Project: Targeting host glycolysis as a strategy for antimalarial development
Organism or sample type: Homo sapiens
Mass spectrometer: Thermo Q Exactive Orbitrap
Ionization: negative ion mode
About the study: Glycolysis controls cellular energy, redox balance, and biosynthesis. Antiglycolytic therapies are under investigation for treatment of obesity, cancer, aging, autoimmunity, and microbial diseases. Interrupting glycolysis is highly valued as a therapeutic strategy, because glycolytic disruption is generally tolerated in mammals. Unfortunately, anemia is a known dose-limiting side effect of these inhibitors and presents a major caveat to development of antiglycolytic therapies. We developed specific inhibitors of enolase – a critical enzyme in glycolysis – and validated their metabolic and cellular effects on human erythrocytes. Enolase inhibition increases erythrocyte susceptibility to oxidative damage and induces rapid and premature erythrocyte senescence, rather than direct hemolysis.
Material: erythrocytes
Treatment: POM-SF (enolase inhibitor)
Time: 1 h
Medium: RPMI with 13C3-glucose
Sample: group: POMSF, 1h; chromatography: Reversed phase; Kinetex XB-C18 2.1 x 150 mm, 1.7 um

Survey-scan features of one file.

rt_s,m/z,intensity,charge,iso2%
4,177.058,7.3e3,-,-
7,213.925,6.8e3,-,-
8,61.988,6.6e3,-,-
10,210.060,7.5e3,-,-
11,213.149,6.1e3,-,-
13,108.055,8.1e3,-,-
15,235.961,7.7e3,-,-
16,89.924,8.4e3,-,-
16,260.104,7.7e3,-,-
16,157.097,7.3e3,-,-
16,195.076,7.1e3,-,-
16,201.112,6.5e3,-,-
17,209.067,8.4e3,-,-
17,116.931,8.3e3,-,-
17,170.027,7.9e3,-,-
17,183.138,7.1e3,-,-
17,143.008,6.8e3,-,-
17,141.054,6.7e3,-,-
17,138.038,8.0e3,-,-
17,167.081,7.9e3,-,-
17,115.001,7.7e3,-,-
17,195.051,6.6e3,-,-
17,168.077,6.1e3,-,-
19,434.265,7.9e3,-,-
19,171.065,7.6e3,-,-
19,305.023,7.3e3,-,-
19,264.160,7.1e3,-,-
19,213.149,6.7e3,-,-
20,393.963,8.1e3,-,-
20,123.044,6.1e3,-,-
20,75.018,6.0e3,-,-
21,74.031,8.0e3,-,-
21,90.922,7.2e3,-,-
21,183.004,6.5e3,-,-
21,142.974,6.4e3,-,-
21,131.008,8.6e3,-,-
21,165.054,6.4e3,-,-
21,63.991,6.3e3,-,-
22,168.029,7.3e3,-,-
22,131.089,6.5e3,-,-
22,242.220,5.5e3,-,-
23,77.012,5.7e3,-,-
26,125.023,8.4e3,-,-
27,172.097,7.5e3,-,-
27,149.023,7.4e3,-,-
27,183.040,6.2e3,-,-
27,123.030,6.1e3,-,-
28,241.074,7.4e3,-,-
28,180.065,6.8e3,-,-
28,118.968,8.0e3,-,-
28,113.053,6.7e3,-,-
29,275.966,8.1e3,-,-
29,151.014,7.5e3,-,-
29,60.007,7.1e3,-,-
29,201.112,5.9e3,-,-
31,222.120,7.0e3,-,-
31,118.049,6.1e3,-,-
32,69.009,7.1e3,-,-
32,209.067,6.4e3,-,-
33,178.043,8.5e3,-,-
33,148.039,7.0e3,-,-
34,205.072,7.7e3,-,-
34,211.133,7.6e3,-,-
34,86.000,5.7e3,-,-
35,200.173,8.1e3,-,-
35,260.104,6.0e3,-,-
36,193.061,7.5e3,-,-
36,142.086,7.2e3,-,-
37,118.049,8.3e3,-,-
37,180.049,7.3e3,-,-
39,338.060,7.2e3,-,-
39,142.974,6.3e3,-,-
39,190.985,6.1e3,-,-
39,115.030,6.9e3,-,-
43,90.922,7.6e3,-,-
43,195.076,7.8e3,-,-
43,184.035,7.7e3,-,-
43,94.039,6.3e3,-,-
43,175.050,6.2e3,-,-
44,116.049,8.3e3,-,-
44,173.046,7.1e3,-,-
44,86.000,7.0e3,-,-
44,159.065,6.4e3,-,-
45,127.997,8.3e3,-,-
45,143.990,8.1e3,-,-
45,180.065,7.5e3,-,-
45,197.092,7.4e3,-,-
45,131.089,7.3e3,-,-
45,218.958,6.6e3,-,-
45,183.004,6.4e3,-,-
46,202.025,7.3e3,-,-
46,178.050,7.0e3,-,-
47,168.029,7.9e3,-,-
47,115.030,7.4e3,-,-
47,162.102,7.2e3,-,-
47,188.971,8.0e3,-,-
47,157.097,6.5e3,-,-
48,115.021,8.1e3,-,-
48,305.023,7.4e3,-,-
48,163.039,7.0e3,-,-
48,176.933,6.9e3,-,-
48,193.061,6.6e3,-,-
49,121.050,7.2e3,-,-
49,267.065,6.8e3,-,-
49,115.001,6.3e3,-,-
49,143.008,5.5e3,-,-
50,198.051,7.6e3,-,-
50,225.087,7.1e3,-,-
50,123.038,6.3e3,-,-
50,142.013,7.8e3,-,-
51,118.049,8.1e3,-,-
51,116.919,7.2e3,-,-
51,69.009,6.9e3,-,-
52,167.081,8.0e3,-,-
52,131.008,7.0e3,-,-
52,141.010,6.4e3,-,-
53,213.149,6.3e3,-,-
53,221.060,5.2e3,-,-
54,151.014,7.5e3,-,-
54,142.995,7.3e3,-,-
54,108.055,6.9e3,-,-
54,207.105,7.4e3,-,-
54,184.035,6.8e3,-,-
55,159.014,8.5e3,-,-
56,338.060,7.7e3,-,-
56,223.028,6.8e3,-,-
56,118.968,5.4e3,-,-
57,61.988,8.2e3,-,-
58,168.065,8.5e3,-,-
58,153.040,6.8e3,-,-
58,201.112,5.7e3,-,-
58,86.000,7.1e3,-,-
58,178.050,6.8e3,-,-
58,193.061,6.7e3,-,-
59,138.038,7.5e3,-,-
60,222.120,7.8e3,-,-
62,101.005,6.4e3,-,-
63,426.022,8.6e3,-,-
63,264.160,7.3e3,-,-
63,89.924,7.3e3,-,-
63,116.919,7.0e3,-,-
63,144.040,6.9e3,-,-
63,142.061,6.8e3,-,-
95,173.056,8.0e3,-,-
98,213.925,7.8e3,-,-
99,82.016,7.8e3,-,-
99,92.926,8.1e3,-,-
103,178.984,8.6e3,-,-
103,155.106,8.2e3,-,-
103,125.023,7.0e3,-,-
104,132.019,7.7e3,-,-
105,197.092,8.3e3,-,-
106,144.040,7.0e3,-,-
107,169.024,7.5e3,-,-
107,237.973,7.2e3,-,-
107,190.948,6.1e3,-,-
108,187.097,7.6e3,-,-
108,171.047,6.5e3,-,-
109,173.081,7.8e3,-,-
109,159.047,6.7e3,-,-
110,173.117,8.4e3,-,-
110,196.072,8.6e3,-,-
113,121.050,7.8e3,-,-
114,87.035,7.7e3,-,-
114,155.106,7.5e3,-,-
115,109.022,8.1e3,-,-
115,127.997,7.8e3,-,-
115,318.974,7.6e3,-,-
115,200.173,7.4e3,-,-
116,150.888,6.8e3,-,-
117,183.040,8.5e3,-,-
117,186.051,8.3e3,-,-
117,167.056,8.1e3,-,-
117,73.039,7.3e3,-,-
117,118.931,7.2e3,-,-
118,218.998,8.1e3,-,-
118,138.889,7.3e3,-,-
118,116.919,6.8e3,-,-
119,124.998,8.6e3,-,-
119,140.082,7.0e3,-,-
119,178.984,7.0e3,-,-
120,125.023,7.8e3,-,-
121,130.094,8.6e3,-,-
121,86.000,7.7e3,-,-
121,148.039,7.6e3,-,-
122,197.092,7.2e3,-,-
122,185.081,7.1e3,-,-
125,69.009,6.7e3,-,-
125,202.029,8.5e3,-,-
125,159.065,8.3e3,-,-
125,193.061,7.3e3,-,-
126,267.065,8.6e3,-,-
126,164.034,7.6e3,-,-
128,165.066,8.3e3,-,-
128,195.051,6.9e3,-,-
128,260.104,6.8e3,-,-
129,88.010,7.1e3,-,-
129,172.957,6.8e3,-,-
130,213.149,8.3e3,-,-
130,173.056,7.8e3,-,-
130,168.065,6.9e3,-,-
131,138.889,7.0e3,-,-
131,370.922,6.4e3,-,-
131,203.990,6.4e3,-,-
133,129.065,8.3e3,-,-
133,144.040,8.1e3,-,-
133,214.071,6.7e3,-,-
133,119.945,8.1e3,-,-
133,195.077,7.5e3,-,-
133,73.039,6.9e3,-,-
135,88.047,7.3e3,-,-
137,185.056,7.1e3,-,-
137,219.175,6.9e3,-,-
137,242.220,8.6e3,-,-
137,147.040,8.4e3,-,-
137,123.044,8.3e3,-,-
137,150.888,7.2e3,-,-
137,125.927,6.8e3,-,-
139,75.035,7.4e3,-,-
139,130.058,6.8e3,-,-
139,138.889,6.4e3,-,-
140,193.061,8.1e3,-,-
140,151.061,7.6e3,-,-
140,142.086,7.3e3,-,-
140,260.104,6.4e3,-,-
140,142.995,6.1e3,-,-
141,74.031,7.9e3,-,-
142,187.071,8.2e3,-,-
142,197.092,7.7e3,-,-
142,238.094,6.5e3,-,-
142,151.014,6.1e3,-,-
143,173.117,8.3e3,-,-
143,113.053,7.4e3,-,-
145,115.021,7.8e3,-,-
145,148.039,7.6e3,-,-
145,232.997,7.4e3,-,-
145,186.051,7.3e3,-,-
145,151.061,6.9e3,-,-
145,222.120,8.5e3,-,-
145,115.002,6.7e3,-,-
145,195.051,6.3e3,-,-
145,165.029,6.2e3,-,-
147,200.173,7.7e3,-,-
147,141.054,6.4e3,-,-
147,213.925,6.4e3,-,-
147,208.072,6.1e3,-,-
148,172.097,8.2e3,-,-
148,211.133,7.6e3,-,-
148,318.974,6.4e3,-,-
150,167.056,8.4e3,-,-
150,118.968,6.7e3,-,-
152,260.104,7.4e3,-,-
153,138.889,6.3e3,-,-
154,219.098,8.3e3,-,-
154,74.989,7.8e3,-,-
154,197.092,7.4e3,-,-
154,73.039,7.2e3,-,-
155,143.081,8.6e3,-,-
155,88.010,8.2e3,-,-
155,86.000,7.5e3,-,-
155,168.065,7.5e3,-,-
155,187.133,6.7e3,-,-
156,127.997,8.5e3,-,-
156,200.173,8.4e3,-,-
156,102.063,7.9e3,-,-
156,214.905,7.3e3,-,-
156,157.097,6.4e3,-,-
156,130.058,6.3e3,-,-
156,123.044,7.7e3,-,-
157,69.009,7.7e3,-,-
158,168.029,7.4e3,-,-
158,167.056,7.2e3,-,-
159,153.040,6.5e3,-,-
160,115.021,8.1e3,-,-
160,183.004,6.9e3,-,-
161,124.998,8.4e3,-,-
161,88.047,7.9e3,-,-
161,116.931,7.6e3,-,-
161,103.030,7.1e3,-,-
161,232.997,7.0e3,-,-
161,184.035,6.6e3,-,-
162,393.962,8.0e3,-,-
162,168.077,7.9e3,-,-
162,82.016,7.7e3,-,-
162,209.067,7.6e3,-,-
162,238.119,6.5e3,-,-
163,118.950,7.1e3,-,-
163,161.063,6.9e3,-,-
164,213.149,7.6e3,-,-
165,193.061,7.7e3,-,-
165,149.023,7.3e3,-,-
166,173.117,7.7e3,-,-
167,225.087,8.6e3,-,-
167,163.039,5.5e3,-,-
167,119.945,7.4e3,-,-
168,167.081,6.1e3,-,-
169,130.058,5.8e3,-,-
170,80.000,6.5e3,-,-
171,142.995,7.6e3,-,-
171,77.012,7.6e3,-,-
171,195.051,7.1e3,-,-
171,235.961,7.1e3,-,-
171,141.054,7.0e3,-,-
171,197.092,6.6e3,-,-
171,168.065,6.1e3,-,-
171,208.072,5.7e3,-,-
171,69.009,6.6e3,-,-
173,211.133,7.9e3,-,-
173,210.921,6.4e3,-,-
174,177.058,8.2e3,-,-
174,223.028,7.4e3,-,-
174,173.046,7.2e3,-,-
174,115.000,7.0e3,-,-
174,103.029,6.7e3,-,-
174,338.059,6.5e3,-,-
177,238.119,7.1e3,-,-
